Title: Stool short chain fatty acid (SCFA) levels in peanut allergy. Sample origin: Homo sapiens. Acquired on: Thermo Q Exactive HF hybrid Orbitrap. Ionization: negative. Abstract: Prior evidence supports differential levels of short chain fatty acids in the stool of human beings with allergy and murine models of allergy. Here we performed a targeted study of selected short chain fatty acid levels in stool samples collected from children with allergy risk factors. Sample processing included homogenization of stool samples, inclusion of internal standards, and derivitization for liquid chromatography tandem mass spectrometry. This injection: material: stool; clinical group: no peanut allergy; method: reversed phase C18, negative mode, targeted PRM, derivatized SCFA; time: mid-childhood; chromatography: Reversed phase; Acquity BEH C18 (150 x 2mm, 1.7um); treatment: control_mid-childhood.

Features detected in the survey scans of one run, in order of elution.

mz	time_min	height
295.131	8.57	4.1e4
313.142	8.57	4.1e4
205.966	8.58	4.4e4
191.076	8.58	5.3e4
205.092	8.58	4.8e4
241.050	8.58	4.3e4
259.131	8.58	4.1e4
233.931	8.58	3.9e4
236.094	8.59	5.4e4
285.909	8.59	4.5e4
184.915	8.59	4.2e4
418.120	8.60	4.7e4
185.058	8.60	4.5e4
199.082	8.60	4.3e4
161.065	8.60	4.1e4
341.112	8.61	4.0e4
249.074	8.61	3.9e4
209.058	8.62	3.6e4
225.055	8.63	4.2e4
273.074	8.63	4.0e4
329.112	8.65	4.7e4
199.083	8.67	5.4e4
233.115	8.67	4.7e4
176.022	8.67	4.7e4
282.121	8.67	4.5e4
274.131	8.68	4.7e4
198.067	8.68	5.4e4
299.101	8.68	5.1e4
227.057	8.68	5.1e4
332.148	8.68	4.6e4
229.109	8.69	5.3e4
220.092	8.69	4.8e4
151.025	8.69	4.8e4
280.132	8.69	4.8e4
238.110	8.69	4.7e4
156.031	8.71	5.3e4
199.083	8.72	5.2e4
233.154	8.72	4.9e4
249.074	8.72	4.7e4
156.077	8.72	5.4e4
315.133	8.72	5.0e4
196.083	8.73	5.1e4
350.148	8.73	4.5e4
350.137	8.74	5.3e4
163.098	8.74	5.3e4
176.022	8.74	5.3e4
202.082	8.74	5.2e4
273.074	8.74	4.7e4
298.142	8.76	5.2e4
151.025	8.76	4.9e4
263.115	8.76	4.5e4
199.083	8.77	5.3e4
364.128	8.77	4.8e4
279.085	8.78	5.0e4
185.067	8.79	4.8e4
233.984	8.82	4.5e4
257.089	8.82	5.0e4
321.132	8.82	5.2e4
160.975	8.82	4.9e4
325.106	8.82	4.5e4
285.122	8.82	4.4e4
185.058	8.82	4.0e4
299.101	8.83	5.5e4
156.077	8.83	5.3e4
175.051	8.83	5.2e4
249.063	8.83	5.2e4
295.131	8.83	5.2e4
363.132	8.83	5.1e4
281.101	8.83	5.1e4
329.100	8.83	4.8e4
362.148	8.83	4.7e4
205.092	8.83	4.4e4
279.085	8.85	5.2e4
349.127	8.85	5.0e4
335.111	8.85	4.9e4
334.127	8.85	5.4e4
255.073	8.86	4.9e4
295.116	8.86	4.9e4
280.132	8.87	5.4e4
372.143	8.87	5.3e4
378.143	8.89	5.0e4
233.154	8.90	5.3e4
337.153	8.90	5.2e4
175.051	8.90	4.9e4
176.022	8.90	4.2e4
188.023	8.91	5.2e4
349.153	8.91	4.9e4
249.063	8.93	5.0e4
318.121	8.94	4.2e4
229.109	8.95	4.4e4
282.121	8.96	5.4e4
349.127	8.97	5.2e4
212.983	8.97	4.5e4
205.966	8.97	4.3e4
211.039	8.97	4.2e4
164.947	8.98	5.3e4
349.117	9.00	5.2e4
218.057	9.01	5.4e4
354.143	9.01	5.3e4
299.101	9.01	5.2e4
185.058	9.02	5.4e4
195.060	9.03	5.4e4
372.143	9.03	5.3e4
211.039	9.03	5.0e4
163.098	9.05	4.8e4
221.087	9.06	5.3e4
159.978	9.06	4.6e4
160.975	9.07	5.1e4
313.142	9.08	5.4e4
225.107	9.10	4.9e4
263.126	9.10	4.9e4
244.103	9.11	4.9e4
392.159	9.11	4.4e4
271.106	9.12	5.4e4
295.116	9.12	4.9e4
360.133	9.12	4.7e4
163.025	9.13	5.4e4
170.035	9.13	5.3e4
160.975	9.14	5.4e4
238.110	9.14	5.0e4
230.078	9.18	4.7e4
279.085	9.20	5.5e4
159.978	9.20	4.2e4
211.039	9.21	5.2e4
244.103	9.22	5.2e4
296.100	9.22	5.2e4
301.117	9.23	5.0e4
323.101	9.24	5.4e4
302.126	9.27	5.2e4
263.115	9.27	4.9e4
202.081	9.28	5.0e4
229.120	9.35	5.1e4
221.087	9.53	5.3e4
190.038	9.81	5.1e4
289.142	10.22	5.5e4
